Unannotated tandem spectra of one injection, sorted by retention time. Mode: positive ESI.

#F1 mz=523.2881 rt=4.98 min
msms:
- [177.111, 9]
- [247.094, 11]
- [285.084, 8]
- [303.136, 7]
- [362.183, 13]
- [380.187, 14]
- [433.383, 8]
- [463.863, 9]
- [464.210, 100]
- [465.206, 11]
- [466.215, 9]
- [469.062, 9]
- [474.152, 8]
- [523.286, 82]

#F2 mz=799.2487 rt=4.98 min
msms:
- [147.040, 10]
- [178.193, 13]
- [299.081, 10]
- [299.134, 12]
- [337.078, 19]
- [355.096, 74]
- [390.081, 13]
- [538.537, 12]
- [569.472, 10]
- [619.227, 13]
- [623.224, 24]
- [641.232, 100]
- [642.231, 28]
- [712.054, 15]

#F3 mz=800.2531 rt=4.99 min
msms:
- [161.017, 10]
- [184.073, 10]
- [220.108, 10]
- [299.134, 21]
- [337.079, 12]
- [355.097, 100]
- [356.097, 18]
- [398.353, 10]
- [530.037, 12]
- [623.211, 17]
- [641.223, 53]
- [642.235, 25]
- [643.230, 16]
- [798.330, 12]

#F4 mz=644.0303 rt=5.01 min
msms:
- [155.090, 59]
- [257.011, 50]
- [309.368, 64]
- [328.149, 77]
- [343.115, 100]
- [365.059, 61]
- [425.181, 50]
- [429.118, 50]
- [475.220, 71]
- [505.086, 52]
- [556.189, 84]
- [567.221, 66]
- [619.811, 52]
- [641.032, 73]

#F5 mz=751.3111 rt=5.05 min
msms:
- [227.105, 10]
- [280.910, 10]
- [283.177, 10]
- [285.112, 9]
- [299.138, 15]
- [437.198, 100]
- [437.271, 13]
- [438.197, 18]
- [450.267, 10]
- [474.965, 10]
- [479.444, 14]
- [577.195, 9]
- [612.547, 9]
- [693.034, 10]

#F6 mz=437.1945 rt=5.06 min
msms:
- [123.114, 3]
- [133.095, 5]
- [151.040, 3]
- [184.918, 3]
- [192.128, 3]
- [236.894, 3]
- [254.958, 3]
- [304.868, 3]
- [322.059, 3]
- [340.167, 3]
- [359.041, 3]
- [364.036, 4]
- [398.986, 3]
- [437.194, 100]

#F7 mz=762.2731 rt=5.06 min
msms:
- [225.103, 3]
- [239.119, 3]
- [240.122, 3]
- [241.135, 10]
- [254.117, 2]
- [271.144, 6]
- [299.139, 100]
- [300.113, 3]
- [300.143, 23]
- [301.147, 4]
- [457.158, 2]
- [475.169, 81]
- [476.178, 14]
- [583.252, 3]

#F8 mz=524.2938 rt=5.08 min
msms:
- [184.077, 15]
- [195.116, 10]
- [221.078, 18]
- [236.133, 12]
- [299.132, 10]
- [300.972, 10]
- [311.972, 9]
- [341.307, 20]
- [362.179, 28]
- [380.194, 27]
- [464.211, 100]
- [465.216, 43]
- [466.217, 12]
- [522.204, 11]

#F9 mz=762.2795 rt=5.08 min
msms:
- [212.127, 4]
- [224.095, 2]
- [225.101, 4]
- [239.128, 4]
- [241.133, 8]
- [271.140, 3]
- [299.139, 100]
- [300.141, 20]
- [457.164, 3]
- [475.170, 86]
- [476.177, 23]
- [477.175, 7]
- [585.274, 2]
- [760.296, 3]

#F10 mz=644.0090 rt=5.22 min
msms:
- [80.055, 9]
- [97.029, 9]
- [188.102, 10]
- [247.936, 9]
- [331.093, 9]
- [351.322, 9]
- [371.075, 10]
- [445.324, 10]
- [448.251, 11]
- [516.848, 9]
- [522.158, 9]
- [539.531, 10]
- [590.418, 9]
- [644.006, 100]

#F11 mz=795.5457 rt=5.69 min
msms:
- [235.047, 2]
- [271.159, 3]
- [337.090, 2]
- [340.094, 2]
- [355.028, 2]
- [417.010, 2]
- [496.009, 2]
- [502.490, 2]
- [589.822, 2]
- [740.542, 2]
- [778.058, 2]
- [792.598, 2]
- [793.301, 2]
- [795.544, 100]

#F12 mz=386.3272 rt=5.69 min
msms:
- [85.031, 41]
- [85.100, 11]
- [108.086, 9]
- [144.093, 9]
- [176.134, 9]
- [223.972, 9]
- [318.980, 10]
- [321.014, 13]
- [327.257, 13]
- [342.231, 9]
- [351.036, 11]
- [378.030, 9]
- [384.312, 39]
- [386.332, 100]

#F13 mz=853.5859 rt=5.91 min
msms:
- [123.116, 6]
- [181.053, 6]
- [184.072, 11]
- [207.007, 6]
- [250.956, 7]
- [322.944, 6]
- [361.052, 7]
- [508.031, 7]
- [522.190, 6]
- [523.614, 7]
- [791.058, 6]
- [795.049, 6]
- [833.529, 9]
- [853.584, 100]

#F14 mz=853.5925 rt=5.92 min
msms:
- [184.077, 4]
- [201.069, 4]
- [253.934, 4]
- [271.149, 5]
- [286.180, 5]
- [331.186, 4]
- [381.079, 5]
- [384.981, 4]
- [475.153, 5]
- [631.355, 4]
- [798.270, 5]
- [800.043, 6]
- [808.253, 4]
- [853.586, 100]

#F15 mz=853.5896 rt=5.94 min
msms:
- [129.101, 3]
- [163.078, 4]
- [175.133, 4]
- [201.119, 3]
- [283.021, 5]
- [321.056, 4]
- [363.093, 4]
- [389.256, 3]
- [517.010, 4]
- [697.210, 4]
- [833.016, 4]
- [834.745, 5]
- [848.181, 3]
- [853.585, 100]

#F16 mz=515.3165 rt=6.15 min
msms:
- [104.107, 79]
- [125.000, 6]
- [146.984, 13]
- [162.947, 6]
- [198.969, 6]
- [240.101, 6]
- [313.274, 16]
- [415.222, 5]
- [459.249, 100]
- [460.256, 7]
- [478.330, 9]
- [479.327, 4]
- [513.804, 5]
- [515.313, 53]

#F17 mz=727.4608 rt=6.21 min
msms:
- [170.060, 9]
- [173.086, 10]
- [184.072, 16]
- [204.084, 8]
- [259.979, 9]
- [391.115, 8]
- [411.305, 11]
- [483.244, 8]
- [505.724, 9]
- [513.902, 9]
- [541.435, 10]
- [594.674, 8]
- [644.820, 10]
- [727.464, 100]

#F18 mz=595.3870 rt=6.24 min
msms:
- [89.063, 7]
- [104.114, 9]
- [136.074, 11]
- [187.064, 7]
- [218.051, 7]
- [230.124, 7]
- [240.131, 7]
- [265.000, 6]
- [301.140, 9]
- [313.157, 6]
- [509.289, 10]
- [524.300, 7]
- [563.217, 8]
- [595.382, 100]

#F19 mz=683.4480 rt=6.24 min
msms:
- [186.078, 47]
- [197.122, 38]
- [243.121, 88]
- [296.087, 38]
- [410.175, 47]
- [467.316, 44]
- [496.339, 38]
- [520.275, 40]
- [576.353, 38]
- [597.324, 100]
- [637.273, 50]
- [639.307, 41]
- [660.833, 51]
- [665.370, 41]

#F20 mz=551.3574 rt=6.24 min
msms:
- [81.067, 7]
- [157.016, 6]
- [200.894, 6]
- [297.966, 6]
- [330.821, 6]
- [354.226, 8]
- [368.663, 7]
- [424.929, 7]
- [426.823, 6]
- [460.919, 7]
- [483.060, 6]
- [499.022, 6]
- [509.052, 6]
- [551.359, 100]

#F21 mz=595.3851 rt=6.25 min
msms:
- [162.117, 4]
- [231.122, 4]
- [274.017, 4]
- [299.145, 6]
- [353.328, 4]
- [361.194, 4]
- [411.390, 4]
- [436.323, 5]
- [509.266, 12]
- [546.125, 4]
- [571.539, 4]
- [573.988, 4]
- [579.829, 4]
- [595.385, 100]

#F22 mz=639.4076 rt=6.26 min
msms:
- [104.108, 2]
- [175.098, 2]
- [203.074, 2]
- [242.278, 2]
- [292.244, 2]
- [327.178, 2]
- [489.831, 2]
- [516.844, 2]
- [536.550, 3]
- [553.297, 4]
- [613.205, 2]
- [624.465, 2]
- [636.363, 2]
- [639.408, 100]

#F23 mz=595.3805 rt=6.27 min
msms:
- [104.106, 3]
- [126.069, 2]
- [173.121, 2]
- [183.098, 2]
- [184.081, 3]
- [236.082, 3]
- [278.023, 2]
- [286.045, 3]
- [314.177, 2]
- [327.207, 2]
- [339.120, 3]
- [409.111, 3]
- [593.476, 2]
- [595.381, 100]

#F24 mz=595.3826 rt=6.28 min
msms:
- [121.067, 4]
- [142.053, 2]
- [158.076, 2]
- [313.153, 4]
- [347.168, 3]
- [438.090, 2]
- [486.561, 2]
- [491.958, 2]
- [509.268, 5]
- [510.272, 4]
- [528.993, 2]
- [549.544, 3]
- [592.442, 2]
- [595.384, 100]

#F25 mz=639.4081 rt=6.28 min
msms:
- [111.071, 5]
- [118.085, 5]
- [199.097, 5]
- [264.993, 5]
- [331.175, 8]
- [341.186, 5]
- [357.231, 6]
- [437.256, 5]
- [513.157, 5]
- [534.390, 6]
- [570.397, 5]
- [579.545, 5]
- [621.817, 6]
- [639.406, 100]

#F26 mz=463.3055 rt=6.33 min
msms:
- [274.119, 8]
- [297.037, 7]
- [299.010, 5]
- [327.082, 5]
- [345.248, 5]
- [375.244, 6]
- [392.003, 6]
- [393.240, 8]
- [416.260, 10]
- [418.841, 6]
- [421.276, 5]
- [444.184, 6]
- [445.298, 6]
- [463.302, 100]

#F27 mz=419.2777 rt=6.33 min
msms:
- [311.188, 7]
- [321.204, 11]
- [340.209, 7]
- [357.231, 21]
- [357.712, 6]
- [358.233, 7]
- [366.085, 6]
- [372.221, 7]
- [373.861, 6]
- [375.239, 27]
- [376.240, 6]
- [385.797, 6]
- [391.015, 7]
- [419.280, 100]

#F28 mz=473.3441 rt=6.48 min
msms:
- [117.092, 57]
- [118.073, 68]
- [228.120, 76]
- [294.325, 62]
- [317.183, 68]
- [319.012, 76]
- [343.216, 59]
- [385.147, 100]
- [389.183, 59]
- [414.262, 65]
- [416.252, 89]
- [440.778, 95]
- [455.264, 59]
- [471.291, 95]

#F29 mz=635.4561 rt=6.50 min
msms:
- [201.115, 12]
- [299.059, 12]
- [337.108, 36]
- [337.203, 16]
- [338.102, 23]
- [355.218, 100]
- [356.220, 38]
- [363.271, 11]
- [373.223, 67]
- [374.228, 34]
- [377.225, 13]
- [612.557, 11]
- [633.339, 12]
- [635.455, 76]

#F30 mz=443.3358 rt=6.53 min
msms:
- [136.008, 6]
- [165.087, 11]
- [180.960, 8]
- [208.013, 6]
- [219.039, 5]
- [239.087, 6]
- [284.152, 5]
- [296.244, 6]
- [305.814, 7]
- [370.222, 6]
- [424.675, 10]
- [430.189, 6]
- [441.393, 7]
- [443.333, 100]

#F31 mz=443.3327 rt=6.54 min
msms:
- [123.114, 6]
- [137.026, 6]
- [161.137, 7]
- [165.091, 16]
- [203.101, 6]
- [241.030, 6]
- [264.269, 6]
- [280.134, 6]
- [288.157, 6]
- [291.130, 7]
- [297.128, 6]
- [392.313, 6]
- [400.311, 6]
- [443.333, 100]

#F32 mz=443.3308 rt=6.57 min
msms:
- [90.981, 7]
- [121.104, 7]
- [129.127, 7]
- [196.934, 5]
- [198.927, 7]
- [286.105, 6]
- [315.156, 6]
- [327.285, 5]
- [337.204, 5]
- [409.139, 5]
- [416.802, 5]
- [441.277, 8]
- [441.353, 5]
- [443.335, 100]

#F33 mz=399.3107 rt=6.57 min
msms:
- [85.028, 24]
- [133.070, 9]
- [169.099, 4]
- [184.070, 8]
- [215.023, 4]
- [220.922, 4]
- [254.924, 5]
- [261.158, 4]
- [270.136, 4]
- [271.080, 4]
- [290.987, 5]
- [367.991, 4]
- [388.017, 5]
- [399.307, 100]

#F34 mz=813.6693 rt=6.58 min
msms:
- [104.096, 3]
- [124.999, 4]
- [183.905, 3]
- [184.041, 4]
- [184.075, 100]
- [185.080, 6]
- [427.210, 3]
- [453.450, 3]
- [552.550, 6]
- [553.552, 4]
- [558.568, 4]
- [726.187, 3]
- [792.716, 3]
- [813.681, 25]

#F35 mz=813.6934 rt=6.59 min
msms:
- [125.001, 4]
- [184.037, 3]
- [184.073, 100]
- [252.064, 2]
- [275.119, 3]
- [312.158, 2]
- [464.892, 3]
- [466.988, 3]
- [552.524, 4]
- [553.542, 4]
- [556.869, 3]
- [571.370, 3]
- [616.088, 4]
- [743.702, 3]

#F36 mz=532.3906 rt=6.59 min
msms:
- [104.102, 11]
- [193.984, 8]
- [194.937, 11]
- [241.810, 8]
- [276.133, 11]
- [313.184, 8]
- [436.864, 8]
- [469.850, 14]
- [471.058, 11]
- [473.264, 18]
- [529.304, 9]
- [530.217, 11]
- [530.298, 9]
- [532.391, 100]

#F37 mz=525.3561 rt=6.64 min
msms:
- [99.988, 5]
- [104.109, 16]
- [176.033, 6]
- [184.066, 14]
- [341.306, 23]
- [342.309, 6]
- [354.302, 8]
- [354.344, 6]
- [408.258, 7]
- [415.758, 6]
- [417.108, 6]
- [421.274, 9]
- [481.064, 6]
- [525.352, 100]

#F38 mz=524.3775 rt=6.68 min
msms:
- [104.107, 14]
- [140.082, 8]
- [184.074, 100]
- [185.085, 16]
- [280.157, 8]
- [341.307, 43]
- [421.266, 9]
- [466.244, 9]
- [468.306, 8]
- [501.793, 11]
- [505.916, 9]
- [510.444, 8]
- [522.355, 14]
- [524.373, 71]

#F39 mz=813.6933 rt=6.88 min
msms:
- [86.096, 4]
- [124.997, 3]
- [184.023, 4]
- [184.073, 100]
- [185.072, 5]
- [308.888, 2]
- [367.265, 2]
- [382.900, 3]
- [552.545, 4]
- [631.617, 2]
- [653.608, 2]
- [792.707, 3]
- [793.488, 2]
- [813.691, 18]

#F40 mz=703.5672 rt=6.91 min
msms:
- [184.021, 9]
- [184.074, 100]
- [239.145, 7]
- [240.117, 7]
- [295.282, 9]
- [370.300, 7]
- [378.136, 9]
- [487.086, 8]
- [523.870, 7]
- [531.546, 9]
- [624.973, 9]
- [642.024, 8]
- [685.428, 8]
- [703.577, 10]

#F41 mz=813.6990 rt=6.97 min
msms:
- [125.003, 7]
- [184.041, 2]
- [184.074, 100]
- [185.077, 8]
- [552.539, 3]
- [553.544, 3]
- [630.632, 2]
- [664.176, 2]
- [811.696, 2]

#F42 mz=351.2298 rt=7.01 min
msms:
- [95.017, 3]
- [107.080, 8]
- [132.093, 5]
- [184.074, 5]
- [193.109, 5]
- [195.048, 6]
- [243.148, 4]
- [264.273, 4]
- [266.142, 3]
- [281.138, 4]
- [304.016, 4]
- [304.254, 7]
- [349.189, 4]
- [351.232, 100]

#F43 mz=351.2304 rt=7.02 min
msms:
- [95.018, 9]
- [95.087, 6]
- [131.092, 7]
- [133.966, 9]
- [156.085, 9]
- [184.071, 10]
- [193.075, 8]
- [231.097, 6]
- [256.082, 7]
- [313.213, 6]
- [313.290, 8]
- [326.296, 9]
- [349.238, 7]
- [351.230, 100]

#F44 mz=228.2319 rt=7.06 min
msms:
- [84.082, 10]
- [90.975, 13]
- [95.090, 7]
- [99.101, 5]
- [141.133, 6]
- [145.953, 9]
- [148.085, 6]
- [155.978, 9]
- [173.151, 6]
- [186.116, 8]
- [204.130, 11]
- [212.091, 5]
- [228.235, 100]

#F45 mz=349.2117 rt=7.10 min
msms:
- [97.078, 9]
- [137.129, 8]
- [142.936, 7]
- [147.114, 7]
- [160.106, 6]
- [175.146, 7]
- [177.063, 11]
- [197.227, 8]
- [231.013, 9]
- [289.249, 7]
- [305.259, 6]
- [339.223, 8]
- [343.195, 6]
- [349.211, 100]

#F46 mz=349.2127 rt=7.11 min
msms:
- [195.100, 76]
- [223.175, 78]
- [249.144, 43]
- [339.172, 57]
- [345.294, 100]
- [347.353, 49]

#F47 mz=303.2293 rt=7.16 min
msms:
- [105.071, 13]
- [120.079, 7]
- [135.029, 7]
- [136.040, 6]
- [140.901, 5]
- [153.091, 6]
- [154.942, 5]
- [162.945, 6]
- [165.159, 5]
- [180.101, 5]
- [240.095, 6]
- [277.191, 6]
- [291.162, 9]
- [303.230, 100]

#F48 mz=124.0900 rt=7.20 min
msms:
- [116.968, 6]
- [124.087, 100]

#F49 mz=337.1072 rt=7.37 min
msms:
- [86.096, 6]
- [95.088, 5]
- [114.050, 6]
- [155.034, 6]
- [178.902, 4]
- [251.121, 6]
- [256.046, 4]
- [335.198, 5]
- [337.105, 100]

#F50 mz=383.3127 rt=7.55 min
msms:
- [83.088, 10]
- [97.103, 9]
- [166.991, 7]
- [222.102, 7]
- [240.060, 8]
- [252.972, 7]
- [267.043, 8]
- [268.300, 10]
- [317.187, 8]
- [324.347, 11]
- [338.338, 25]
- [348.226, 8]
- [381.129, 11]
- [383.314, 100]

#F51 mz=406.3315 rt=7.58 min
msms:
- [107.087, 15]
- [109.106, 21]
- [118.074, 21]
- [127.120, 18]
- [184.074, 100]
- [193.085, 20]
- [203.042, 18]
- [237.105, 18]
- [244.134, 23]
- [269.045, 18]
- [293.925, 24]
- [307.241, 18]
- [339.210, 15]
- [360.317, 51]

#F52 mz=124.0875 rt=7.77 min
msms:
- [122.963, 5]
- [123.091, 20]
- [124.087, 100]

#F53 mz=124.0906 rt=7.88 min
msms:
- [102.970, 3]
- [124.087, 100]

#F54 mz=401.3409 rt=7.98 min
msms:
- [97.100, 7]
- [145.101, 11]
- [150.982, 8]
- [161.131, 9]
- [184.068, 11]
- [184.892, 7]
- [269.234, 11]
- [311.110, 8]
- [368.006, 8]
- [377.997, 33]
- [398.973, 9]
- [399.204, 8]
- [399.308, 22]
- [401.337, 100]

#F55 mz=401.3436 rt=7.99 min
msms:
- [83.088, 9]
- [85.028, 7]
- [139.111, 8]
- [173.134, 8]
- [199.073, 8]
- [232.970, 10]
- [239.182, 15]
- [285.829, 8]
- [290.261, 7]
- [341.306, 9]
- [377.006, 9]
- [383.334, 13]
- [399.302, 8]
- [401.338, 100]

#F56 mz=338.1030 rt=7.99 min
msms:
- [183.029, 23]
- [214.079, 25]
- [214.869, 19]
- [243.119, 17]
- [277.251, 19]
- [282.122, 24]
- [282.824, 23]
- [310.011, 25]
- [336.299, 18]
- [338.105, 100]

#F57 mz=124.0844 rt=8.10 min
msms:
- [123.089, 11]
- [124.039, 4]
- [124.087, 100]

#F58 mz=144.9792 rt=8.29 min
msms:
- [85.031, 5]
- [121.967, 100]
- [122.970, 11]
- [123.963, 5]
- [131.965, 12]
- [135.967, 5]
- [144.982, 12]

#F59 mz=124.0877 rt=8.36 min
msms:
- [83.058, 1]
- [116.973, 2]
- [124.087, 100]

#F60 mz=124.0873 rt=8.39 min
msms:
- [107.054, 2]
- [124.087, 100]

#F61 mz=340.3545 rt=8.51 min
msms:
- [80.949, 4]
- [83.082, 6]
- [95.082, 4]
- [182.115, 4]
- [226.124, 8]
- [246.994, 4]
- [252.027, 4]
- [255.050, 5]
- [304.297, 4]
- [338.341, 7]
- [340.359, 100]

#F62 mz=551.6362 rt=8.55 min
msms:
- [97.099, 8]
- [115.078, 8]
- [184.892, 10]
- [226.888, 8]
- [282.282, 9]
- [296.199, 7]
- [298.345, 30]
- [299.354, 9]
- [403.772, 10]
- [405.444, 7]
- [535.537, 7]
- [536.510, 7]
- [548.595, 10]
- [551.636, 100]

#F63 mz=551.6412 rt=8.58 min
msms:
- [120.100, 7]
- [175.136, 6]
- [214.893, 7]
- [216.922, 10]
- [298.347, 42]
- [299.346, 7]
- [338.879, 9]
- [340.866, 6]
- [343.781, 12]
- [345.091, 6]
- [383.698, 7]
- [444.937, 11]
- [549.507, 7]
- [551.636, 100]

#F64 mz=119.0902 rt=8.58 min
msms:
- [76.933, 69]
- [78.929, 54]
- [79.883, 100]

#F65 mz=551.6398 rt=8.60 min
msms:
- [80.951, 76]
- [158.966, 76]
- [198.971, 57]
- [206.893, 55]
- [216.923, 86]
- [218.920, 64]
- [226.952, 57]
- [233.109, 100]
- [297.258, 67]
- [343.238, 81]
- [382.177, 93]
- [511.336, 79]
- [521.938, 64]
- [545.653, 74]

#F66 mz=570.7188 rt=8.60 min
msms:
- [117.092, 14]
- [184.887, 15]
- [186.124, 11]
- [215.143, 10]
- [228.818, 10]
- [300.291, 23]
- [336.926, 12]
- [486.995, 10]
- [537.373, 10]
- [567.359, 14]
- [568.568, 35]
- [568.610, 10]
- [569.173, 10]
- [570.717, 100]

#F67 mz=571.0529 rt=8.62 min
msms:
- [184.856, 7]
- [184.889, 7]
- [217.205, 8]
- [244.165, 7]
- [263.117, 8]
- [264.267, 12]
- [300.284, 9]
- [302.833, 8]
- [340.236, 9]
- [501.020, 7]
- [532.112, 7]
- [535.365, 7]
- [568.559, 9]
- [571.058, 100]

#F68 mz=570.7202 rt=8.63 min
msms:
- [117.091, 7]
- [175.132, 7]
- [184.894, 8]
- [217.119, 7]
- [247.829, 8]
- [282.277, 12]
- [285.837, 8]
- [300.288, 9]
- [344.762, 8]
- [383.079, 7]
- [493.553, 8]
- [567.370, 16]
- [568.565, 18]
- [570.721, 100]

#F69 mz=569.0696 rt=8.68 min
msms:
- [79.054, 67]
- [80.948, 90]
- [85.101, 65]
- [157.101, 71]
- [186.117, 82]
- [237.064, 69]
- [264.165, 80]
- [282.285, 98]
- [284.808, 69]
- [310.315, 100]
- [352.797, 76]
- [353.800, 67]
- [362.923, 71]
- [566.565, 92]

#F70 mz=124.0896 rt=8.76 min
msms:
- [83.062, 2]
- [108.063, 1]
- [115.964, 1]
- [124.087, 100]

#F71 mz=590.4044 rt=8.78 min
msms:
- [184.888, 8]
- [216.920, 13]
- [242.849, 7]
- [252.876, 8]
- [264.269, 19]
- [294.247, 7]
- [311.329, 6]
- [397.305, 7]
- [519.285, 5]
- [587.549, 84]
- [588.381, 11]
- [588.487, 7]
- [588.552, 39]
- [590.397, 100]

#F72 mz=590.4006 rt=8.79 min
msms:
- [82.944, 6]
- [147.015, 5]
- [175.132, 7]
- [184.889, 9]
- [216.922, 5]
- [252.875, 6]
- [264.273, 7]
- [352.802, 6]
- [352.890, 5]
- [576.569, 6]
- [587.497, 9]
- [587.548, 100]
- [588.550, 35]
- [590.401, 85]

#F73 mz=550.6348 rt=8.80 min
msms:
- [90.973, 3]
- [184.881, 3]
- [208.916, 3]
- [279.234, 4]
- [284.812, 3]
- [288.809, 3]
- [298.347, 18]
- [327.218, 6]
- [345.885, 3]
- [348.900, 3]
- [381.196, 4]
- [504.435, 3]
- [548.625, 3]
- [550.629, 100]

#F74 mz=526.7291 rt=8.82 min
msms:
- [90.979, 12]
- [185.079, 7]
- [190.902, 100]
- [191.901, 10]
- [216.018, 8]
- [226.949, 16]
- [252.881, 8]
- [270.279, 8]
- [270.937, 9]
- [284.819, 10]
- [320.865, 13]
- [456.846, 10]
- [523.608, 8]
- [524.330, 11]

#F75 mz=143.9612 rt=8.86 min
msms:
- [74.936, 3]
- [101.072, 3]
- [121.966, 100]
- [131.960, 10]

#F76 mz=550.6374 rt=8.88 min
msms:
- [80.947, 3]
- [87.983, 3]
- [140.069, 3]
- [182.893, 3]
- [185.001, 3]
- [284.814, 3]
- [296.256, 4]
- [298.351, 8]
- [299.349, 4]
- [430.326, 3]
- [447.708, 3]
- [481.169, 3]
- [492.826, 3]
- [550.630, 100]

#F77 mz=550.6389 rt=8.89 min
msms:
- [90.979, 50]
- [117.089, 40]
- [124.120, 37]
- [162.907, 49]
- [213.074, 37]
- [216.923, 67]
- [241.037, 33]
- [281.299, 49]
- [286.117, 32]
- [298.348, 100]
- [329.000, 38]
- [382.907, 38]
- [466.662, 32]
- [507.282, 56]

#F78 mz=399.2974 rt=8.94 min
msms:
- [80.947, 21]
- [120.989, 18]
- [140.056, 17]
- [161.960, 17]
- [162.128, 22]
- [184.839, 27]
- [190.898, 30]
- [230.922, 25]
- [244.015, 20]
- [249.876, 19]
- [284.812, 100]
- [302.823, 27]
- [352.807, 26]
- [397.292, 20]

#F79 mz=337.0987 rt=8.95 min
msms:
- [100.073, 48]
- [104.972, 67]
- [107.967, 97]
- [139.156, 100]
- [184.890, 60]
- [226.069, 57]
- [257.117, 45]
- [258.860, 45]
- [295.167, 55]
- [321.100, 70]
- [335.193, 43]

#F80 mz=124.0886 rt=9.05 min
msms:
- [83.063, 1]
- [84.039, 1]
- [96.081, 1]
- [124.087, 100]

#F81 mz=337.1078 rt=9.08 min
msms:
- [82.942, 60]
- [107.961, 33]
- [135.009, 54]
- [152.018, 83]
- [202.010, 31]
- [218.094, 33]
- [225.080, 38]
- [239.990, 42]
- [264.827, 100]
- [318.166, 63]
- [324.208, 38]
- [330.005, 42]

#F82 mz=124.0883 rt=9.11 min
msms:
- [83.060, 5]
- [108.043, 1]
- [115.964, 1]
- [116.966, 1]
- [124.087, 100]

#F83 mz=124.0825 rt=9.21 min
msms:
- [83.060, 100]
- [115.967, 35]

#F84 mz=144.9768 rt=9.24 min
msms:
- [121.966, 100]
- [123.966, 5]
- [131.962, 11]
- [133.956, 2]

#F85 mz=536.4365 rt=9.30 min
msms:
- [137.129, 12]
- [141.069, 12]
- [156.094, 26]
- [171.116, 14]
- [173.136, 19]
- [203.180, 12]
- [241.194, 12]
- [265.187, 12]
- [282.282, 13]
- [444.333, 12]
- [444.376, 83]
- [445.368, 25]
- [533.373, 14]
- [536.441, 100]

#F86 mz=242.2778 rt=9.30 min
msms:
- [85.100, 100]
- [118.064, 47]
- [155.070, 52]
- [164.080, 50]
- [184.888, 45]

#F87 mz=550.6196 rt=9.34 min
msms:
- [81.070, 20]
- [95.090, 22]
- [184.894, 38]
- [191.063, 23]
- [209.087, 20]
- [211.146, 25]
- [220.980, 22]
- [226.951, 36]
- [233.112, 22]
- [298.346, 100]
- [299.356, 32]
- [309.127, 21]
- [481.217, 23]
- [507.367, 24]

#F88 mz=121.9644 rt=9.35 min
msms:
- [120.964, 4]
- [121.966, 100]
- [122.071, 3]
- [122.095, 18]

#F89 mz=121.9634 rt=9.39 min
msms:
- [121.965, 100]
- [122.069, 8]
- [122.096, 33]

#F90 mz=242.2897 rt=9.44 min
msms:
- [115.962, 64]
- [158.957, 52]
- [172.979, 55]
- [179.019, 39]
- [184.892, 66]
- [195.965, 41]
- [225.894, 100]

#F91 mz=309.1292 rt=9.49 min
msms:
- [80.950, 8]
- [90.977, 31]
- [140.903, 7]
- [168.100, 7]
- [173.983, 8]
- [180.088, 8]
- [270.260, 9]
- [294.119, 7]
- [307.127, 15]
- [307.195, 9]
- [309.131, 100]

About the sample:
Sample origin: Homo sapiens
Acquired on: impact
Material: feces
Time: day 6
Clinical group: healthy
Extract: ethanol-water (9:1)
Method: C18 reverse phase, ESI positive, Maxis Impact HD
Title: Malawi Legume Study
Tags: Stool, metabolomics
